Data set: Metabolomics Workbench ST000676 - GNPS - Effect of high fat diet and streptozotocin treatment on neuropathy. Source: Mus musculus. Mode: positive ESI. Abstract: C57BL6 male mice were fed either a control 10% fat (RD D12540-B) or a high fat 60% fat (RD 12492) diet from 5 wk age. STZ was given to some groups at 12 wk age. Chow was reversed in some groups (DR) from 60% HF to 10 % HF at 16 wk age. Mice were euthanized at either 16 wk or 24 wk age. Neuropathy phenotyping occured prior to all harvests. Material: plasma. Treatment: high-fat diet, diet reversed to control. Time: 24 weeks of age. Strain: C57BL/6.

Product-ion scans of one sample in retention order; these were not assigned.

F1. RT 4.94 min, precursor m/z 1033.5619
strong (>30%): 413.266 643.293 1033.573

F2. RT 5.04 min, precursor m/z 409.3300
strong (>30%): 149.023 150.025 392.289
medium (5-30%): 71.086 167.034 168.036 279.158 280.164 409.330
weak (<5%): 57.072 113.133 114.138 151.076 165.088 261.149 262.161 350.353 373.311

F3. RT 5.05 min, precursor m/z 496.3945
strong (>30%): 317.322 335.332 414.271 419.349 455.315 479.374 496.392
medium (5-30%): 155.073 163.143 184.072 329.283 353.340 403.348 420.356 436.350 461.363 478.326 479.406

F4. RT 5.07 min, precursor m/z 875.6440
strong (>30%): 413.267 875.635
medium (5-30%): 485.360

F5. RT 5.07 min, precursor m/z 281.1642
strong (>30%): 149.022 150.026 151.028
medium (5-30%): 205.085 206.090 207.091 281.167
weak (<5%): 65.041 93.034 121.030 122.032 123.031 198.085

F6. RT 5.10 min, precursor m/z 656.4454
strong (>30%): 639.428
medium (5-30%): 119.085 266.172 467.381 505.355 591.391 597.386 621.479
weak (<5%): 309.048 371.273 383.239 519.329 591.370 597.418 637.389 638.174 639.524 654.365

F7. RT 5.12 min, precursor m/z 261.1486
strong (>30%): 98.977 99.978 158.998 159.999 178.060 226.154
medium (5-30%): 140.001 201.058 244.163

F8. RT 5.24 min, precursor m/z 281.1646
strong (>30%): 149.023 150.026 151.028
medium (5-30%): 206.088 207.092 281.166
weak (<5%): 57.070 95.039 121.028 122.033 123.034 205.085

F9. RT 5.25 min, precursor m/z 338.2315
strong (>30%): 59.063
medium (5-30%): 60.064 60.082 149.027 280.092 321.297
weak (<5%): 55.059 121.100 135.120 171.137 205.076 205.093 255.136 256.258 279.151 280.104 321.182 321.321

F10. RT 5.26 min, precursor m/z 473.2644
strong (>30%): 473.265
medium (5-30%): 59.062 413.263 417.167
weak (<5%): 133.059 165.034 195.063 301.133 414.259 414.269 441.335 456.398

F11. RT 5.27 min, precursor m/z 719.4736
strong (>30%): 184.072 617.183 702.443 719.472
medium (5-30%): 219.176 441.293 616.175
weak (<5%): 124.999 496.276 558.152 675.294 683.537

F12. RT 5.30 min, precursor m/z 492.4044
strong (>30%): 102.127 492.400
medium (5-30%): 149.021 391.301
weak (<5%): 59.063 60.082 101.062 167.031 195.117 195.123 279.163 307.240 391.281 397.068 411.094 474.439 475.275 475.292

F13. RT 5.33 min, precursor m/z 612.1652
strong (>30%): 223.063 281.052 297.081 355.067 612.169
medium (5-30%): 207.030 299.060 371.102 373.078 595.125 595.152
weak (<5%): 248.987 265.018 280.171 283.054 355.101 371.082 595.103

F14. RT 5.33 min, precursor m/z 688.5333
strong (>30%): 219.173 490.460 632.336 670.527 688.532
medium (5-30%): 149.023 163.110 236.236 280.162 391.280 392.292 393.294 478.452 492.482 508.467 508.494 586.186 670.560

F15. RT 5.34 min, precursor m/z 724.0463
strong (>30%): 540.473 541.472 664.469 665.470
medium (5-30%): 724.042
weak (<5%): 146.982 500.476 721.230

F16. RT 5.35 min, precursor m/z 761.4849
strong (>30%): 219.173 688.395 703.566 761.484
medium (5-30%): 184.071 632.334 702.562 744.454
weak (<5%): 163.110 179.103 185.078 186.079 550.487 576.274 631.317 664.472 702.497 723.537

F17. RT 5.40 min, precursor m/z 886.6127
strong (>30%): 828.561
medium (5-30%): 184.074 626.522 828.605
weak (<5%): 391.294 599.524 609.529 625.534 683.273 723.552 724.532 785.301 801.511 801.532 810.609 824.492 826.563 868.652

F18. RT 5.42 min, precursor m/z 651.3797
strong (>30%): 595.322 651.382
medium (5-30%): 159.078 215.142 231.077 253.124 539.260
weak (<5%): 88.112 107.050 141.070 163.108 175.014 261.107 271.219 309.187 615.158 634.457 643.337

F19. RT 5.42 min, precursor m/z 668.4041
strong (>30%): 595.321 651.382
medium (5-30%): 253.121 539.263 668.410
weak (<5%): 159.081 215.142 231.077 251.107 287.139 309.184 361.263 365.245 623.342

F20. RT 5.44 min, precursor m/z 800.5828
strong (>30%): 617.455 741.451
medium (5-30%): 184.074 595.468
weak (<5%): 392.286

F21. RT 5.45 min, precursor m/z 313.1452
strong (>30%): 91.055 149.021 205.084
medium (5-30%): 239.068
weak (<5%): 59.064 65.042 98.973 105.028 121.024 133.106 142.084 165.119 170.075 212.127 253.214 269.031 295.227 296.173

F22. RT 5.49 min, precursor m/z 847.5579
strong (>30%): 847.558
medium (5-30%): 219.175 552.337 770.510 787.526 830.517 830.561
weak (<5%): 552.356 574.242 612.369 630.305 662.329 664.508 686.365 774.473 787.469 788.488 788.525

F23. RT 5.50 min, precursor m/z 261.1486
strong (>30%): 98.974 99.979 140.001
medium (5-30%): 98.985 141.009 159.037 160.006 201.056 219.054

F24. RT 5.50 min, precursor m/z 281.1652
strong (>30%): 149.023 150.026 151.028
medium (5-30%): 205.086 206.087 207.091 281.167
weak (<5%): 57.071 93.034 94.040 121.029 122.031 123.032 150.989 239.144

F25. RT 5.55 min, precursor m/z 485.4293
strong (>30%): 59.063 485.431
medium (5-30%): 266.284 467.341 467.456
weak (<5%): 207.097 467.363 483.812

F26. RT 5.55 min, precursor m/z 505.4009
strong (>30%): 59.062 505.396
medium (5-30%): 427.362 445.356 445.366 487.371 487.383 503.831
weak (<5%): 165.093 167.065 167.074 179.072 209.078 217.119 445.393 447.395 470.364 487.392

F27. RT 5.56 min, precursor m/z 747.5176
strong (>30%): 301.141 469.364 689.561 747.518
medium (5-30%): 184.073
weak (<5%): 575.502 671.572 687.357

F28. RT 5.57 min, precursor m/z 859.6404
strong (>30%): 413.266 859.635
medium (5-30%): 469.365
weak (<5%): 777.509

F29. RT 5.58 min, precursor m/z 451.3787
strong (>30%): 409.332 451.379
medium (5-30%): 151.075 165.089 177.091 179.106 191.106 265.179 279.196 293.211 307.228 321.242 335.259 373.311 391.322
weak (<5%): 233.154 247.171 251.163

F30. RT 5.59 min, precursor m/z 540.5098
strong (>30%): 540.503
medium (5-30%): 59.062 88.113 453.372 523.438
weak (<5%): 59.090 71.085 89.116 90.116 109.098 261.109 262.993 445.373 452.394 523.464
